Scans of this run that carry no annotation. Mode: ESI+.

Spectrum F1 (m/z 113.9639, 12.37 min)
72.9377 100
91.0579 73
73.0474 65
90.9482 26
113.9639 14
108.9585 3

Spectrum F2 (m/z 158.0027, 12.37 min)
125.0027 100
111.9687 79
106.9923 73
129.9792 17
97.0080 15
95.9738 15
139.9632 13
78.9977 13
70.9423 11
88.9530 6
63.0028 5
54.9475 5
158.0029 3

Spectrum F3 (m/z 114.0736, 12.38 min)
72.9377 100
91.0578 80
73.0474 62
90.9482 29

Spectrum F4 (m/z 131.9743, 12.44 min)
122.0195 100
99.0038 33
80.9933 11
90.9038 10
104.0091 8
97.0081 6
89.1257 3

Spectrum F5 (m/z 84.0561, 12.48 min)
84.0562 100
56.0501 8
80.0310 4

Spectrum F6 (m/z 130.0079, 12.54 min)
97.0081 100
78.9977 31
120.0239 28
88.9530 11
130.0078 9
102.0135 7
88.9907 5
107.0011 5
68.9527 4
125.0033 4
77.9855 3
70.0412 3
79.9433 3

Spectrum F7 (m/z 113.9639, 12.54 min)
72.9377 100
91.0579 76
73.0474 57
90.9482 30
113.9639 16
108.9586 3

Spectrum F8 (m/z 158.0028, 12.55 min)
125.0027 100
106.9923 74
111.9687 73
97.0081 21
129.9791 19
78.9977 12
139.9631 10
70.9424 10
95.9739 9
54.9476 6
88.9530 5
158.0027 4

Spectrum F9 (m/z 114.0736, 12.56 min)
72.9378 100
91.0579 80
73.0474 60
90.9482 42
79.0548 5
69.0706 3

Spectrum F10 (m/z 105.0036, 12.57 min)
105.0036 100
86.9932 92
68.9828 44
74.0713 3

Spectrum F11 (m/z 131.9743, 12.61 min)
122.0194 100
99.0037 43
90.9036 14
104.0090 13
80.9932 9
97.0080 5
72.9375 4
50.0389 3
72.0278 3
131.9744 3

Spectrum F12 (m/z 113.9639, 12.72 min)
72.9377 100
91.0579 76
73.0474 67
90.9482 30
113.9640 15
69.0706 4
79.0548 3

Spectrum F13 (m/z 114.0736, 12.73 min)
72.9378 100
91.0579 91
73.0474 58
90.9482 34
108.9586 4

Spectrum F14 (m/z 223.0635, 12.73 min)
223.0636 100
204.9282 76
199.9964 54
149.0231 53
207.0325 48
53.9175 29
186.9177 27
176.9813 25
120.0877 24

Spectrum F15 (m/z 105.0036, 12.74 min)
105.0036 100
86.9932 91
68.9827 48
103.1637 6
60.7381 5
68.1424 5
75.1615 5
55.3171 5
61.4751 4
55.8083 4
72.6067 4
88.5999 4
55.8199 4
77.5095 4
99.4608 4

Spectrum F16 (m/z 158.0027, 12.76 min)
125.0027 100
106.9923 71
111.9687 65
129.9789 18
97.0081 16
78.9977 11
139.9634 11
95.9739 10
70.9425 9
88.9527 6
54.9476 5
158.0026 5

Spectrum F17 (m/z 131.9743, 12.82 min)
122.0194 100
99.0037 41
90.9038 14
104.0089 12
80.9933 10
97.0080 4

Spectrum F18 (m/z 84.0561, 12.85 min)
84.0561 100
56.0501 4

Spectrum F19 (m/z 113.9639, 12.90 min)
72.9378 100
91.0579 65
73.0474 60
90.9482 26
113.9640 16

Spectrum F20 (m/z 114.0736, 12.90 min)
72.9377 100
91.0578 90
73.0474 60
90.9482 35
108.9584 4
79.0549 3

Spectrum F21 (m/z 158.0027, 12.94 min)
125.0027 100
106.9923 81
111.9687 66
97.0081 18
129.9791 16
95.9740 15
78.9976 14
70.9424 9
139.9633 7
88.9527 5
63.0028 4
158.0033 4
54.9476 3

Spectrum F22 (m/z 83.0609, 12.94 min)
83.0609 100
72.0283 17
55.0549 13
71.0297 13
62.0244 10
59.0129 6

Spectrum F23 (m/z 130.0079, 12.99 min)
97.0081 100
78.9977 34
120.0238 29
130.0080 8
88.9531 8
102.0132 6
102.0222 5
68.9527 4
60.9872 3

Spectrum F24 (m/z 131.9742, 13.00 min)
122.0195 100
99.0037 42
90.9038 13
104.0090 7
80.9932 6
97.0081 4

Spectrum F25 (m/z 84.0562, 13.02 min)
84.0562 100
56.0502 9
64.9677 3

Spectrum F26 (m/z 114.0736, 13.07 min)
72.9378 100
91.0579 90
73.0474 58
90.9482 29
108.9584 4

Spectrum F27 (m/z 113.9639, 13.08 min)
72.9378 100
91.0579 71
73.0474 60
90.9482 25
113.9641 15
79.0548 3

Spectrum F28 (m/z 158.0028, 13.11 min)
125.0028 100
106.9924 76
111.9687 67
97.0081 16
129.9792 13
78.9976 12
95.9739 11
70.9424 8
139.9631 7
158.0031 5
54.9475 4
88.9529 4

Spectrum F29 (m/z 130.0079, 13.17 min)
97.0081 100
78.9976 29
120.0240 28
130.0080 7
102.0134 7
102.0221 6
68.9527 5
125.0030 5
88.9530 5
126.8450 3

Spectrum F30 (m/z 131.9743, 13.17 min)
122.0194 100
99.0037 40
104.0090 13
90.9038 12
80.9933 10
97.0079 3

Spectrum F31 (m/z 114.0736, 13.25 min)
72.9377 100
91.0579 85
73.0474 57
90.9482 31
108.9585 3
79.0547 3

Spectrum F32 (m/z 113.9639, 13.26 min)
72.9378 100
91.0579 90
73.0474 70
90.9482 34
113.9639 17
96.0811 3

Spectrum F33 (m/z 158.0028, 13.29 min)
125.0027 100
106.9923 75
111.9687 59
97.0080 16
129.9790 12
95.9739 11
78.9976 11
139.9632 8
70.9425 8
54.9476 4
158.0030 4

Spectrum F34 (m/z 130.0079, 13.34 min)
97.0080 100
78.9976 31
120.0238 31
130.0081 9
102.0135 6
88.9531 6
102.0222 5

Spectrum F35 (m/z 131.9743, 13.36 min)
122.0195 100
99.0037 41
90.9037 13
104.0089 10
80.9932 8
97.0082 6
88.0141 3

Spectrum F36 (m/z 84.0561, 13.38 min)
84.0561 100
56.0501 5
75.0682 4

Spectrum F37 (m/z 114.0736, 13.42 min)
72.9378 100
91.0579 96
73.0474 67
90.9482 33
69.0704 3

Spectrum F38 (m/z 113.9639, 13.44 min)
72.9378 100
91.0579 87
73.0474 65
90.9482 27
113.9639 14

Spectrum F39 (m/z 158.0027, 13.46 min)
125.0027 100
106.9923 80
111.9686 61
97.0080 21
129.9791 17
95.9739 12
78.9976 10
139.9633 9
70.9424 9
158.0027 4
54.9477 3

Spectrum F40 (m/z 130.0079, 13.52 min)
97.0080 100
120.0237 34
78.9975 32
130.0081 12
88.9530 8
102.0134 5
68.9527 5
125.0028 4
102.0222 3

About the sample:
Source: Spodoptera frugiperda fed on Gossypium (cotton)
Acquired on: Q Exactive
Preparation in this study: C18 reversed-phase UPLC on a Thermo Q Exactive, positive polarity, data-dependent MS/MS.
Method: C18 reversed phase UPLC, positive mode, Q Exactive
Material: larval faeces
Study: Massive Cotton pos gutcontent faeces
